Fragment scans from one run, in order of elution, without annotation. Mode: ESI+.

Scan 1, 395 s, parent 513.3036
117.9487 133
124.1175 99
139.0890 137
157.1001 102
158.0783 99
159.0896 117
162.9919 109
172.0954 229
177.0370 117
177.0713 112
196.1130 104
198.9740 156
237.1099 101
240.0860 211
249.1788 153
255.0397 101
257.9910 104
262.1615 107
265.1381 111
269.1368 112
293.0127 101
305.2200 125
370.6779 122
386.9611 101
402.1500 106
438.2185 99
463.7038 107
513.3041 999

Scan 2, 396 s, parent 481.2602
133.9977 87
138.1390 72
158.0933 72
172.0959 186
186.0705 78
196.9462 100
209.1214 71
217.0542 86
228.9958 77
237.0303 73
242.1285 65
249.1097 71
251.1248 64
264.0316 71
265.0662 68
265.1471 130
268.1247 72
290.9543 68
295.1890 67
313.2068 73
320.1435 65
324.9881 69
344.2026 73
359.2290 78
365.0772 78
398.1022 71
411.2819 69
481.2610 999

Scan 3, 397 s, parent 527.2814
121.1480 65
165.1204 73
172.1021 108
177.0575 74
200.1420 69
204.1041 68
211.1455 76
212.1100 118
229.1552 113
245.0913 70
247.0183 73
265.1438 68
272.1190 76
274.7123 77
276.8812 76
288.0760 79
299.1625 75
300.1604 65
321.2433 114
336.3192 73
342.9130 93
351.2425 146
370.9917 93
387.0861 68
393.2663 111
437.1954 66
525.2888 999
527.2775 729

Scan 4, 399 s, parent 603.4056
147.1136 46
177.1162 48
186.1084 49
187.9651 57
209.0954 45
263.1472 44
279.0154 49
282.8201 50
283.1712 54
288.1617 56
310.2831 48
329.2013 44
337.1070 62
345.2026 48
363.3244 45
397.0556 56
400.9747 49
402.1936 45
404.4931 49
430.2241 49
441.0942 53
444.1806 48
469.1528 45
490.0235 45
534.2464 45
562.3613 64
601.3440 62
603.4078 999

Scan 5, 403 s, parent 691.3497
87.0434 28
157.0055 26
176.9920 28
190.0202 30
253.1006 29
296.0489 36
310.1082 30
351.9572 29
353.2612 47
355.2240 27
361.0728 58
362.0714 56
363.0708 27
382.9984 28
388.0019 27
392.1265 29
395.2749 42
403.1072 27
407.1798 54
429.9563 30
440.1389 34
496.3230 29
516.4872 36
520.4719 27
529.2997 622
530.2999 184
531.3049 54
691.3513 999

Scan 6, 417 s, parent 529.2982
109.0995 116
114.0927 78
124.9360 83
125.0182 79
156.0827 87
158.0757 83
172.0989 191
172.1307 106
180.9649 78
201.0400 90
240.0798 224
250.1177 95
251.1405 119
254.0932 80
265.0564 79
274.2117 88
285.9745 78
295.2148 79
330.0169 82
352.1883 79
353.2697 197
354.2726 129
440.6977 82
470.2413 79
471.2788 100
526.3016 154
527.3018 137
529.2990 999

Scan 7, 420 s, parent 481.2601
95.0883 59
110.0713 56
130.0838 54
135.1160 89
158.9617 54
162.9970 61
172.0950 85
173.9910 66
180.0462 54
186.1111 57
189.0842 54
199.1085 59
200.0773 61
219.0355 62
223.1438 62
229.0348 57
229.9563 63
230.1251 59
240.0851 54
242.0511 65
242.1687 54
254.0943 93
281.8749 64
292.2034 89
313.2741 74
322.2310 55
333.2206 61
481.2633 999

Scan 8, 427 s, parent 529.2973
105.0251 55
138.1038 56
162.9991 57
169.1627 54
194.0861 51
216.8551 52
252.1527 56
290.9678 54
301.1403 149
302.1547 61
305.1331 52
307.2583 57
321.0260 55
332.0676 60
339.2581 56
339.6850 72
349.9090 56
353.2654 108
354.2617 68
395.2745 94
419.1070 62
450.2339 57
470.1724 59
472.2695 57
525.2882 71
526.2894 151
527.2885 89
529.2961 999

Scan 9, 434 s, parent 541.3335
89.0616 60
124.1021 55
127.9806 54
136.1208 69
163.0022 69
190.1025 57
204.0588 62
225.0633 61
226.1651 61
228.9718 55
239.1591 70
239.2331 55
248.9781 54
254.0979 76
256.9608 58
261.1079 64
263.1967 58
279.1625 60
297.0691 72
301.1404 208
307.1680 55
339.2209 67
365.9704 61
373.1621 72
379.2735 55
484.1235 59
539.2663 102
541.3333 999

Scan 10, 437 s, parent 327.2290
51.9320 44
58.0669 47
95.0922 83
104.0151 49
109.1008 60
110.0713 42
125.1161 53
130.0987 49
137.0965 45
171.0814 44
186.2213 159
193.1541 43
202.9868 43
212.0348 46
231.1003 43
232.0955 54
235.0453 48
240.0267 67
253.1165 57
259.1193 50
267.1708 51
268.1399 44
283.2249 48
294.3447 48
305.0377 48
307.1689 46
325.2058 56
327.2272 999

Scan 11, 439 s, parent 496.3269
101.0623 91
113.0928 46
115.0780 51
130.0647 69
172.0983 47
175.1448 61
181.0426 47
189.1554 54
217.1686 49
232.0531 45
234.0468 57
234.9296 47
260.1603 47
269.1891 47
301.1248 50
301.9057 47
323.0453 47
327.2874 117
328.1745 47
331.2223 54
353.1442 44
359.2932 49
389.2443 70
437.2397 63
438.1896 48
465.3492 52
478.0067 57
496.3289 999

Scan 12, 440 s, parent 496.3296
109.1017 50
133.9748 54
140.9049 52
151.1482 46
154.0753 61
164.9265 57
173.0214 48
177.0530 51
184.9984 52
186.1140 94
195.0794 50
221.1176 49
254.0977 70
256.9418 51
276.1606 65
289.8740 64
306.1412 51
308.1932 54
309.1746 52
313.1157 50
313.2001 62
316.1904 49
322.2956 50
389.2562 87
453.0733 57
480.3435 50
494.3636 53
496.3279 999

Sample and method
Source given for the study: environmental samples
Mass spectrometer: maXis
Preparation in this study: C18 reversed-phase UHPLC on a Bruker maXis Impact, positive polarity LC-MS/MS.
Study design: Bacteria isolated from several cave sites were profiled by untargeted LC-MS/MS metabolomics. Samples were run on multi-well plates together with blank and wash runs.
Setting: cave
Material: bacterial isolate
Data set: Cave Bacteria Metabolic Profiling
Tags: Cave Bacteria
